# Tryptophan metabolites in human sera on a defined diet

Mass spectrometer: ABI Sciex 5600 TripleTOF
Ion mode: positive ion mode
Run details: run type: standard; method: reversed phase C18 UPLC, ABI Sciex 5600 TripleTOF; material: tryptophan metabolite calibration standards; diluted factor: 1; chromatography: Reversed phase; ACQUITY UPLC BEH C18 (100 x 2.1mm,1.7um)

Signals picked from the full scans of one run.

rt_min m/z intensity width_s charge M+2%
6.86 74.065 1.0e2 18 - -
6.86 219.925 9.9e1 11 - -
6.86 154.100 9.8e1 25 - -
6.86 140.978 9.7e1 41 - -
6.86 115.097 9.4e1 16 - -
6.86 199.192 9.0e1 16 - -
6.86 95.093 8.0e1 25 - -
6.86 124.052 7.8e1 18 - -
6.86 143.950 7.6e1 41 - -
6.86 125.973 7.2e1 16 - -
6.86 83.056 6.9e1 28 - -
6.86 155.088 6.4e1 16 - -
6.86 135.940 6.0e1 62 - -
6.86 53.941 4.2e1 18 - -
6.86 113.068 4.0e1 16 - -
6.90 261.159 1.2e2 37 - -
6.90 178.142 8.0e1 44 - -
6.90 242.918 6.4e1 18 - -
6.94 251.214 1.6e2 23 - -
6.94 188.073 7.8e1 21 - -
6.94 148.107 7.3e1 14 - -
6.94 215.919 7.1e1 30 - -
7.02 187.979 6.0e1 32 - -
7.05 313.180 1.2e2 11 - -
7.05 145.063 5.7e1 14 - -
7.05 93.077 4.6e1 18 - -
7.09 367.348 2.3e2 18 - -
7.09 251.157 1.8e2 14 - -
7.09 235.019 1.7e2 21 - -
7.09 125.977 1.5e2 55 - -
7.09 213.135 1.4e2 57 - -
7.09 218.137 1.4e2 30 - -
7.09 199.120 1.3e2 23 - -
7.09 140.001 1.3e2 34 - -
7.09 171.098 1.3e2 62 - -
7.09 223.091 1.2e2 21 - -
7.09 225.283 1.2e2 21 - -
7.09 129.983 1.1e2 37 - -
7.09 201.099 1.1e2 30 - -
7.09 182.982 1.1e2 14 - -
7.09 165.080 1.0e2 23 - -
7.09 185.140 9.4e1 21 - -
7.09 207.124 9.1e1 12 - -
7.09 179.126 8.9e1 7 - -
7.09 121.039 7.3e1 32 - -
7.09 155.987 7.3e1 21 - -
7.09 200.097 7.1e1 34 - -
7.09 168.084 6.4e1 32 - -
7.09 185.944 6.4e1 32 - -
7.09 150.042 5.4e1 14 - -
7.09 257.166 5.3e1 18 - -
7.09 172.882 4.4e1 25 - -
7.13 61.012 1.1e2 16 - -
7.13 68.999 9.2e1 12 - -
7.17 206.107 1.1e2 25 - -
7.21 220.137 2.4e2 41 - -
7.21 199.117 2.1e2 28 - -
7.21 413.318 1.7e2 18 - -
7.21 371.149 1.4e2 32 - -
7.21 392.338 1.4e2 37 - -
7.21 351.349 1.3e2 41 - -
7.21 193.104 1.1e2 21 - -
7.21 158.095 1.1e2 16 - -
7.21 241.097 9.9e1 23 - -
7.21 209.141 8.9e1 48 - -
7.21 196.935 8.2e1 48 - -
7.21 384.348 7.3e1 14 - -
7.21 243.998 7.2e1 30 - -
7.21 255.261 6.3e1 18 - -
7.21 161.114 5.6e1 21 - -
7.25 270.311 1.2e2 21 - -
7.25 257.277 1.0e2 16 - -
7.25 241.911 1.0e2 25 - -
7.28 205.109 2.2e2 32 - -
7.28 258.917 1.8e2 55 - -
7.28 241.134 1.7e2 28 - -
7.28 174.073 1.6e2 14 - -
7.28 201.031 1.3e2 18 - -
7.28 239.095 1.1e2 14 - -
7.28 271.296 9.6e1 18 - -
7.28 209.964 7.3e1 16 - -
7.28 143.095 6.8e1 46 - -
7.28 139.090 5.9e1 16 - -
7.32 195.143 1.5e2 25 - -
7.32 181.951 1.3e2 51 - -
7.32 152.084 8.4e1 25 - -
7.32 166.103 7.9e1 21 - -
7.32 215.996 7.7e1 44 - -
7.32 174.099 7.1e1 41 - -
7.32 207.973 6.9e1 21 - -
7.32 111.091 5.9e1 39 - -
7.36 103.063 1.5e2 9 - -
7.36 279.191 1.4e2 16 - -
7.36 268.135 9.2e1 12 - -
7.36 185.114 7.3e1 23 - -
7.36 142.102 6.7e1 14 - -
7.36 197.981 5.5e1 12 - -
7.40 219.196 1.6e2 11 - -
7.40 215.150 1.5e2 23 - -
7.40 151.938 1.3e2 30 - -
7.40 195.121 1.1e2 12 - -
7.40 358.245 1.1e2 14 - -
7.40 221.179 9.8e1 37 - -
7.40 144.080 9.2e1 21 - -
7.44 211.121 1.5e2 18 - -
7.44 251.154 1.0e2 28 - -
7.44 187.980 9.3e1 11 - -
7.44 135.094 8.4e1 28 - -
7.44 290.893 7.9e1 37 - -
7.44 74.942 6.1e1 39 - -
7.44 221.213 5.3e1 51 - -
7.48 138.000 1.6e2 53 - -
7.48 108.970 1.0e2 11 - -
7.48 186.005 1.0e2 28 - -
7.48 88.119 6.4e1 18 - -
7.48 181.140 6.1e1 16 - -
7.48 141.082 5.9e1 30 - -
7.51 197.144 9.8e1 23 - -
7.59 185.006 1.0e2 48 - -
7.59 82.020 4.8e1 25 - -
7.59 105.965 4.8e1 11 - -
7.59 114.066 4.7e1 18 - -
7.63 162.013 1.9e2 9 - -
7.63 160.979 1.7e2 41 - -
7.63 215.153 1.6e2 14 - -
7.63 151.126 1.5e2 34 - -
7.63 132.078 1.5e2 30 - -
7.63 112.086 1.4e2 14 - -
7.63 187.081 1.4e2 32 - -
7.63 155.098 1.4e2 12 - -
7.63 172.117 1.4e2 21 - -
7.63 199.115 1.3e2 28 - -
7.63 184.904 1.2e2 18 - -
7.63 218.953 1.2e2 85 - -
7.63 101.067 1.2e2 18 - -
7.63 131.964 1.2e2 9 - -
7.63 167.124 1.2e2 44 - -
7.63 148.951 1.1e2 14 - -
7.63 191.954 1.0e2 57 - -
7.63 81.943 1.0e2 9 - -
7.63 158.098 9.4e1 30 - -
7.63 111.125 9.2e1 14 - -
7.63 128.080 8.9e1 23 - -
7.63 104.964 8.9e1 71 - -
7.63 86.066 8.1e1 23 - -
7.63 131.942 7.1e1 25 - -
7.63 70.071 5.0e1 14 - -
7.67 142.981 2.3e2 14 - -
7.67 68.999 1.2e2 23 - -
7.67 158.134 1.2e2 39 - -
7.67 102.101 1.2e2 14 - -
7.67 94.072 9.8e1 23 - -
7.67 83.945 9.3e1 16 - -
7.67 182.980 9.2e1 21 - -
7.67 85.001 8.5e1 23 - -
7.67 227.162 8.5e1 34 - -
7.67 130.098 7.5e1 74 - -
7.67 79.005 7.4e1 18 - -
7.67 116.938 7.1e1 25 - -
7.67 93.077 6.2e1 30 - -
7.67 139.978 5.6e1 14 - -
7.67 86.103 5.5e1 46 - -
7.67 123.110 5.4e1 25 - -
7.67 265.134 3.6e1 18 - -
7.71 137.077 1.6e2 14 - -
7.71 111.969 1.2e2 21 - -
7.71 127.971 1.0e2 23 - -
7.71 176.992 8.2e1 14 - -
7.71 77.946 5.8e1 23 - -
7.71 122.072 4.8e1 18 - -
7.78 98.992 1.5e2 16 - -
7.78 219.922 7.9e1 37 - -
7.78 85.035 2.9e1 14 - -
7.82 79.060 3.7e1 14 - -
7.86 225.985 1.7e2 71 - -
7.86 209.103 1.5e2 23 - -
7.86 270.311 1.4e2 25 - -
7.86 157.101 1.1e2 9 - -
7.86 358.246 9.4e1 16 - -
7.86 192.970 9.2e1 18 - -
7.86 253.208 8.5e1 21 - -
7.86 207.970 6.9e1 30 - -
7.86 223.160 6.4e1 21 - -
7.90 133.942 1.1e2 11 - -
7.90 139.054 9.8e1 14 - -
7.90 184.120 8.5e1 21 - -
7.90 239.265 7.9e1 7 - -
7.90 265.897 6.9e1 23 - -
7.90 215.997 6.6e1 21 - -
7.90 242.917 5.2e1 18 - -
7.90 348.928 5.2e1 23 - -
7.90 156.059 4.3e1 37 - -
7.94 177.145 3.8e1 25 - -
7.94 195.159 3.5e1 16 - -
7.97 53.943 5.3e1 28 - -
8.01 119.968 9.5e1 48 - -
8.01 218.128 7.5e1 21 - -
8.01 253.940 7.2e1 16 - -
8.01 155.987 6.9e1 39 - -
8.01 253.985 6.5e1 34 - -
8.01 143.121 5.9e1 11 - -
8.01 145.049 5.4e1 14 - -
8.01 118.973 5.2e1 28 - -
8.05 149.074 1.5e2 14 - -
8.05 171.166 1.4e2 23 - -
8.05 181.108 1.1e2 28 - -
8.05 218.893 1.1e2 30 - -
8.05 235.125 9.0e1 32 - -
8.05 195.121 8.3e1 16 - -
8.05 197.144 7.1e1 32 - -
8.05 135.939 6.2e1 16 - -
8.05 230.919 5.3e1 16 - -
8.09 131.964 1.0e2 34 - -
8.09 171.099 9.6e1 21 - -
8.09 165.108 8.0e1 108 - -
8.09 187.979 6.3e1 16 - -
8.09 163.127 5.6e1 16 - -
8.09 177.112 4.4e1 23 - -
8.13 271.152 6.5e1 28 - -
8.13 314.190 4.8e1 16 - -
8.13 109.075 4.3e1 11 - -
8.13 102.137 3.7e1 30 - -
8.24 193.143 2.1e2 46 - -
8.24 267.151 2.1e2 14 - -
8.24 128.085 1.9e2 16 - -
8.24 197.104 1.6e2 9 - -
8.24 209.962 1.6e2 12 - -
8.24 245.883 1.5e2 37 - -
8.24 158.097 1.5e2 11 - -
8.24 101.068 1.4e2 16 - -
8.24 181.953 1.4e2 25 - -
8.24 110.018 1.3e2 28 - -
8.24 141.084 1.2e2 25 - -
8.24 174.131 1.2e2 18 - -
8.24 358.248 1.1e2 30 - -
8.24 153.072 1.0e2 30 - -
8.24 151.091 9.9e1 18 - -
8.24 183.124 9.5e1 30 - -
8.24 118.949 9.0e1 99 - -
8.24 217.028 8.7e1 23 - -
8.24 112.087 8.5e1 28 - -
8.24 104.966 8.3e1 25 - -
8.24 196.936 8.2e1 16 - -
8.24 139.978 7.8e1 32 - -
8.24 197.984 6.2e1 16 - -
8.24 144.010 6.2e1 21 - -
8.24 148.991 5.4e1 34 - -
8.24 121.077 5.3e1 25 - -
8.24 125.071 4.9e1 23 - -
8.28 140.001 1.6e2 53 - -
8.28 261.160 1.3e2 21 - -
8.28 146.074 1.0e2 18 - -
8.28 167.096 1.0e2 34 - -
8.28 113.045 1.0e2 25 - -
8.28 253.210 9.8e1 39 - -
8.28 82.020 7.6e1 30 - -
8.28 64.002 7.4e1 39 - -
8.28 239.264 6.8e1 30 - -
8.28 53.942 5.3e1 25 - -
8.28 86.104 5.1e1 28 - -
8.28 122.092 4.0e1 14 - -
8.32 211.123 1.6e2 21 - -
8.32 109.111 1.6e2 28 - -
8.32 225.937 1.4e2 21 - -
8.32 107.095 1.2e2 28 - -
8.32 148.111 1.2e2 14 - -
8.32 131.131 1.1e2 55 - -
8.32 116.937 1.1e2 28 - -
8.32 115.099 1.1e2 18 - -
8.32 111.054 1.1e2 62 - -
8.32 169.139 1.0e2 9 - -
8.32 166.103 1.0e2 48 - -
8.32 146.946 1.0e2 18 - -
8.32 154.107 9.9e1 21 - -
8.32 235.158 9.6e1 18 - -
8.32 161.113 9.1e1 16 - -
8.32 137.111 8.9e1 48 - -
8.32 191.957 7.6e1 32 - -
8.32 225.284 6.5e1 51 - -
8.32 260.965 5.7e1 23 - -
8.36 127.976 1.4e2 28 - -
8.36 125.976 1.1e2 21 - -
8.36 102.100 9.7e1 21 - -
8.36 271.295 9.7e1 23 - -
8.36 261.163 9.4e1 25 - -
8.36 184.982 6.8e1 67 - -
8.36 116.082 5.3e1 46 - -
8.40 171.119 2.4e2 32 - -
8.40 212.908 2.3e2 25 - -
8.40 241.281 2.3e2 21 - -
8.40 168.087 2.3e2 16 - -
8.40 234.009 2.3e2 14 - -
8.40 138.993 2.2e2 92 - -
8.40 111.975 2.2e2 18 - -
8.40 122.975 2.2e2 48 - -
8.40 149.107 1.8e2 53 - -
8.40 139.125 1.8e2 48 - -
8.40 113.116 1.7e2 16 - -
8.40 225.986 1.7e2 28 - -
8.40 145.064 1.7e2 23 - -
8.40 218.893 1.7e2 9 - -
8.40 218.049 1.7e2 9 - -
8.40 251.153 1.6e2 11 - -
8.40 136.125 1.5e2 41 - -
8.40 143.948 1.5e2 14 - -
8.40 124.051 1.4e2 9 - -
8.40 193.940 1.4e2 9 - -
8.40 121.040 1.4e2 25 - -
8.40 115.951 1.3e2 46 - -
8.40 214.134 1.3e2 18 - -
8.40 95.093 1.3e2 18 - -
8.40 241.132 1.2e2 18 - -
8.40 223.932 1.2e2 34 - -
8.40 193.105 1.2e2 23 - -
8.40 132.974 1.2e2 30 - -
8.40 186.005 1.2e2 32 - -
8.40 105.965 1.2e2 12 - -
8.40 143.049 1.2e2 18 - -
8.40 144.996 1.1e2 23 - -
8.40 108.970 1.1e2 23 - -
8.40 125.107 1.1e2 46 - -
8.40 270.311 1.1e2 51 - -
8.40 187.975 1.0e2 16 - -
8.40 227.164 9.7e1 16 - -
8.40 201.908 9.1e1 16 - -
8.40 181.141 7.2e1 14 - -
8.40 253.939 6.8e1 11 - -
8.40 207.197 6.3e1 34 - -
8.40 213.946 6.3e1 14 - -
8.40 83.056 6.2e1 83 - -
8.40 88.083 6.0e1 37 - -
8.40 113.069 5.7e1 21 - -
8.40 175.130 5.7e1 37 - -
8.40 107.059 5.6e1 16 - -
8.40 164.161 5.5e1 25 - -
8.40 105.079 4.9e1 30 - -
8.43 305.195 1.1e2 30 - -
8.43 383.343 1.1e2 32 - -
8.43 371.148 1.0e2 60 - -
8.43 327.118 7.3e1 41 - -
8.43 192.969 6.6e1 16 - -
8.43 224.095 6.5e1 41 - -
8.43 290.893 5.9e1 16 - -
8.47 101.973 2.1e2 48 - -
8.47 203.076 1.5e2 34 - -
8.47 313.180 1.4e2 34 - -
8.47 148.950 1.4e2 25 - -
8.47 141.998 1.4e2 21 - -
8.47 295.192 1.3e2 21 - -
8.47 283.207 1.2e2 14 - -
8.47 93.077 1.0e2 37 - -
8.47 218.955 9.3e1 32 - -
8.47 79.006 9.0e1 48 - -
8.47 147.059 8.8e1 41 - -
8.47 245.109 6.3e1 30 - -
8.47 87.051 5.5e1 23 - -
8.47 351.351 4.8e1 18 - -
8.51 226.112 1.9e2 11 - -
8.51 143.102 1.8e2 14 - -
8.51 99.052 7.0e1 48 - -
8.51 138.143 5.4e1 23 - -
8.55 123.110 1.2e2 44 - -
8.55 135.940 1.2e2 21 - -
8.55 302.181 1.1e2 18 - -
8.55 171.097 1.1e2 28 - -
8.55 176.992 1.0e2 32 - -
8.55 219.129 8.6e1 28 - -
8.55 95.961 6.1e1 67 - -
8.59 85.001 1.2e2 46 - -
8.70 87.949 1.5e2 39 - -
8.70 151.939 1.5e2 18 - -
8.70 260.920 1.5e2 30 - -
8.70 241.914 1.4e2 32 - -
8.70 154.982 1.3e2 25 - -
8.70 247.925 1.2e2 28 - -
8.70 132.977 1.2e2 18 - -
8.70 185.114 1.0e2 18 - -
8.70 111.091 1.0e2 46 - -
8.70 230.128 7.8e1 34 - -
8.70 195.141 7.2e1 18 - -
8.70 139.976 4.5e1 14 - -
8.74 91.062 1.5e2 46 - -
8.74 125.977 1.4e2 80 - -
8.74 225.136 1.3e2 18 - -
8.74 155.094 1.2e2 18 - -
8.74 141.106 7.8e1 51 - -
8.74 196.935 6.3e1 16 - -
8.82 123.067 2.3e2 37 - -
8.82 103.966 1.4e2 57 - -
8.82 121.113 1.1e2 23 - -
8.82 96.052 9.7e1 64 - -
8.82 75.050 8.3e1 94 - -
8.82 197.140 7.0e1 16 - -
8.82 143.049 6.4e1 28 - -
8.82 81.059 4.4e1 25 - -
8.86 101.949 2.3e2 25 - -
8.86 218.953 2.1e2 14 - -
8.86 70.997 2.1e2 46 - -
8.86 100.084 1.9e2 30 - -
8.86 104.018 1.9e2 16 - -
